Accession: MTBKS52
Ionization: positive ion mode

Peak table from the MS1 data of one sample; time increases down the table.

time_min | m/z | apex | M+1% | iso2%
3.40 | 107.073 | 5.1e0 | - | -
3.42 | 114.970 | 8.2e0 | - | -
3.43 | 186.964 | 2.0e1 | - | -
3.46 | 787.255 | 3.3e1 | - | -
3.46 | 111.023 | 2.4e1 | - | -
3.46 | 130.974 | 2.2e1 | - | -
3.46 | 201.015 | 1.8e1 | - | -
3.46 | 100.514 | 8.1e0 | - | -
3.47 | 158.005 | 1.1e1 | - | -
3.47 | 112.023 | 1.1e1 | - | -
3.47 | 143.969 | 8.1e0 | - | -
3.50 | 102.020 | 5.1e0 | - | -
3.51 | 111.987 | 1.5e1 | - | -
3.51 | 374.249 | 1.0e1 | - | -
3.51 | 757.204 | 1.0e1 | - | -
3.51 | 130.009 | 4.1e0 | - | -
3.52 | 339.103 | 1.0e1 | - | -
3.52 | 344.181 | 6.1e0 | - | -
3.53 | 107.075 | 5.1e0 | - | -
3.55 | 703.215 | 1.6e1 | - | -
3.55 | 114.982 | 8.1e0 | - | -
3.56 | 102.096 | 2.8e1 | - | -
3.56 | 279.144 | 2.0e1 | - | -
3.58 | 112.025 | 1.0e1 | - | -
3.59 | 725.064 | 7.6e0 | - | -
3.60 | 693.103 | 4.2e1 | - | -
3.60 | 607.618 | 4.1e1 | - | -
3.60 | 634.069 | 3.7e1 | - | -
3.60 | 327.211 | 2.2e1 | - | -
3.60 | 694.098 | 1.4e1 | - | -
3.60 | 691.074 | 8.1e0 | - | -
3.60 | 156.969 | 4.1e0 | - | -
3.62 | 693.084 | 3.8e1 | - | -
3.62 | 123.041 | 4.1e0 | - | -
3.63 | 130.969 | 2.8e1 | - | -
3.64 | 111.022 | 2.1e1 | - | -
3.64 | 201.014 | 2.0e1 | - | -
3.66 | 186.965 | 2.4e1 | - | -
3.66 | 107.076 | 7.1e0 | - | -
3.66 | 178.062 | 6.1e0 | - | -
3.70 | 142.970 | 8.1e0 | - | -
3.70 | 144.984 | 5.3e0 | - | -
3.71 | 318.212 | 6.1e0 | - | -
3.73 | 128.956 | 3.4e1 | - | -
3.73 | 158.011 | 1.1e1 | - | -
3.73 | 111.991 | 1.0e1 | - | -
3.74 | 100.512 | 8.1e0 | - | -
3.75 | 111.024 | 3.0e1 | - | -
3.75 | 145.932 | 9.3e0 | - | -
3.75 | 202.015 | 4.1e0 | - | -
3.76 | 115.970 | 1.0e1 | - | -
3.76 | 114.971 | 5.1e0 | - | -
3.78 | 185.988 | 1.4e1 | - | -
3.80 | 597.171 | 2.7e1 | - | -
3.81 | 579.157 | 4.4e1 | - | -
3.81 | 139.969 | 8.5e0 | - | -
3.81 | 608.626 | 2.0e1 | - | -
3.82 | 128.954 | 2.8e1 | - | -
3.83 | 185.993 | 1.6e1 | - | -
3.83 | 112.022 | 9.1e0 | - | -
3.84 | 114.975 | 1.3e1 | - | -
3.84 | 115.965 | 1.2e1 | - | -
3.85 | 169.982 | 6.1e0 | - | -
3.86 | 603.142 | 3.9e1 | - | -
3.86 | 1214.223 | 3.9e1 | - | -
3.86 | 607.621 | 2.7e1 | - | -
3.86 | 609.116 | 1.5e1 | - | -
3.88 | 599.619 | 1.5e1 | - | -
3.89 | 1183.251 | 3.8e1 | - | -
3.90 | 725.100 | 1.4e1 | - | -
3.91 | 128.954 | 2.4e1 | - | -
3.92 | 209.159 | 4.3e1 | - | -
3.92 | 614.979 | 1.4e1 | - | -
3.92 | 1244.287 | 1.2e1 | - | -
3.92 | 627.169 | 4.1e1 | - | -
3.92 | 333.045 | 2.3e1 | - | -
3.93 | 663.087 | 1.9e1 | - | -
3.93 | 696.089 | 6.7e0 | - | -
3.93 | 1259.274 | 5.1e0 | - | -
3.94 | 665.588 | 7.1e0 | - | -
3.95 | 544.045 | 9.1e0 | - | -
3.97 | 186.964 | 2.1e1 | - | -
3.97 | 112.019 | 1.3e1 | - | -
3.97 | 100.508 | 6.1e0 | - | -
3.97 | 184.987 | 5.1e0 | - | -
3.98 | 291.185 | 1.6e1 | - | -
3.98 | 159.969 | 1.1e1 | - | -
3.99 | 149.964 | 4.1e0 | - | -
4.00 | 597.185 | 2.2e1 | - | -
4.01 | 130.971 | 3.1e1 | - | -
4.01 | 110.020 | 9.1e0 | - | -
4.03 | 128.958 | 3.3e1 | - | -
4.03 | 155.008 | 3.0e1 | - | -
4.03 | 114.975 | 7.4e0 | - | -
4.03 | 303.900 | 5.1e0 | - | -
4.03 | 111.985 | 1.5e1 | - | -
4.05 | 185.991 | 2.0e1 | - | -
4.05 | 432.311 | 1.7e1 | - | -
4.05 | 100.513 | 9.1e0 | - | -
4.05 | 115.973 | 8.0e0 | - | -
4.07 | 155.013 | 2.9e1 | - | -
4.07 | 201.018 | 1.8e1 | - | -
4.08 | 111.022 | 2.7e1 | - | -
4.08 | 664.075 | 1.8e1 | - | -
4.10 | 102.024 | 5.1e0 | - | -
4.10 | 139.964 | 5.1e0 | - | -
4.11 | 612.182 | 3.1e1 | - | -
4.11 | 548.039 | 1.9e1 | - | -
4.12 | 151.047 | 3.9e1 | - | -
4.13 | 433.132 | 9.1e0 | - | -
4.14 | 111.972 | 6.6e0 | - | -
4.14 | 111.026 | 2.4e1 | - | -
4.14 | 773.201 | 1.6e1 | - | -
4.15 | 330.563 | 2.7e1 | - | -
4.15 | 310.050 | 2.2e1 | - | -
4.15 | 603.120 | 2.1e1 | - | -
4.15 | 113.063 | 5.1e0 | - | -
4.16 | 1151.305 | 2.6e1 | - | -
4.18 | 143.955 | 5.1e0 | - | -
4.19 | 111.022 | 2.8e1 | - | -
4.19 | 112.020 | 1.4e1 | - | -
4.19 | 139.973 | 8.2e0 | - | -
4.20 | 169.983 | 8.1e0 | - | -
4.21 | 172.005 | 8.1e0 | - | -
4.21 | 117.972 | 4.3e0 | - | -
4.22 | 128.958 | 3.5e1 | - | -
4.22 | 155.005 | 3.3e1 | - | -
4.22 | 130.971 | 3.0e1 | - | -
4.24 | 158.011 | 1.2e1 | - | -
4.24 | 130.013 | 6.1e0 | - | -
4.24 | 171.153 | 5.1e0 | - | -
4.25 | 102.022 | 6.1e0 | - | -
4.25 | 107.074 | 5.1e0 | - | -
4.27 | 690.110 | 1.3e1 | - | -
4.28 | 529.057 | 3.7e1 | - | -
4.29 | 1211.334 | 2.4e1 | - | -
4.29 | 611.167 | 2.1e1 | - | -
4.29 | 595.403 | 2.0e1 | - | -
4.29 | 1213.316 | 1.8e1 | - | -
4.30 | 102.097 | 2.6e1 | - | -
4.30 | 652.080 | 1.2e1 | - | -
4.30 | 112.018 | 1.0e1 | - | -
4.30 | 945.681 | 1.6e1 | - | -
4.30 | 689.106 | 6.6e0 | - | -
4.32 | 578.189 | 8.1e0 | - | -
4.32 | 567.148 | 7.1e0 | - | -
4.33 | 155.006 | 2.9e1 | - | -
4.34 | 159.968 | 8.1e0 | - | -
4.34 | 100.508 | 7.1e0 | - | -
4.35 | 117.971 | 6.1e0 | - | -
4.35 | 593.159 | 1.6e1 | - | -
4.35 | 241.891 | 7.7e0 | - | -
4.36 | 112.021 | 1.2e1 | - | -
4.37 | 102.095 | 2.4e1 | - | -
4.37 | 201.018 | 2.3e1 | - | -
4.38 | 185.994 | 7.5e0 | - | -
4.39 | 105.037 | 2.5e1 | - | -
4.39 | 147.052 | 1.6e1 | - | -
4.39 | 537.207 | 7.1e0 | - | -
4.40 | 755.213 | 1.2e1 | - | -
4.41 | 464.131 | 2.8e1 | - | -
4.41 | 664.099 | 1.8e1 | - | -
4.41 | 560.057 | 8.1e0 | - | -
4.41 | 1304.273 | 3.1e1 | - | -
4.41 | 819.195 | 3.1e1 | - | -
4.41 | 841.142 | 2.9e1 | - | -
4.41 | 1466.310 | 1.4e1 | - | -
4.41 | 733.135 | 7.1e0 | - | -
4.41 | 1072.177 | 5.1e0 | - | -
4.42 | 624.183 | 3.4e1 | - | -
4.42 | 801.200 | 3.1e1 | - | -
4.42 | 843.138 | 2.0e1 | - | -
4.42 | 720.130 | 1.7e1 | - | -
4.42 | 652.129 | 1.4e1 | - | -
4.42 | 631.248 | 1.1e1 | - | -
4.43 | 840.142 | 3.0e1 | - | -
4.44 | 611.180 | 2.3e1 | - | -
4.45 | 110.022 | 1.3e1 | - | -
4.46 | 579.175 | 3.6e1 | - | -
4.46 | 143.957 | 9.1e0 | - | -
4.46 | 139.995 | 1.2e1 | - | -
4.47 | 115.969 | 1.6e1 | - | -
4.48 | 577.168 | 1.9e1 | - | -
4.48 | 111.986 | 1.2e1 | - | -
4.49 | 140.959 | 5.1e0 | - | -
4.50 | 130.971 | 3.3e1 | - | -
4.50 | 736.761 | 1.3e1 | - | -
4.51 | 112.018 | 1.7e1 | - | -
4.51 | 126.964 | 5.1e0 | - | -
4.52 | 682.150 | 2.7e1 | - | -
4.53 | 186.962 | 2.5e1 | - | -
4.53 | 156.014 | 5.1e0 | - | -
4.54 | 114.975 | 9.1e0 | - | -
4.54 | 149.958 | 6.1e0 | - | -
4.55 | 435.119 | 2.2e1 | - | -
4.55 | 110.018 | 1.5e1 | - | -
4.55 | 115.965 | 8.8e0 | - | -
4.57 | 496.225 | 2.2e1 | - | -
4.57 | 611.172 | 2.0e1 | - | -
4.57 | 211.097 | 4.1e0 | - | -
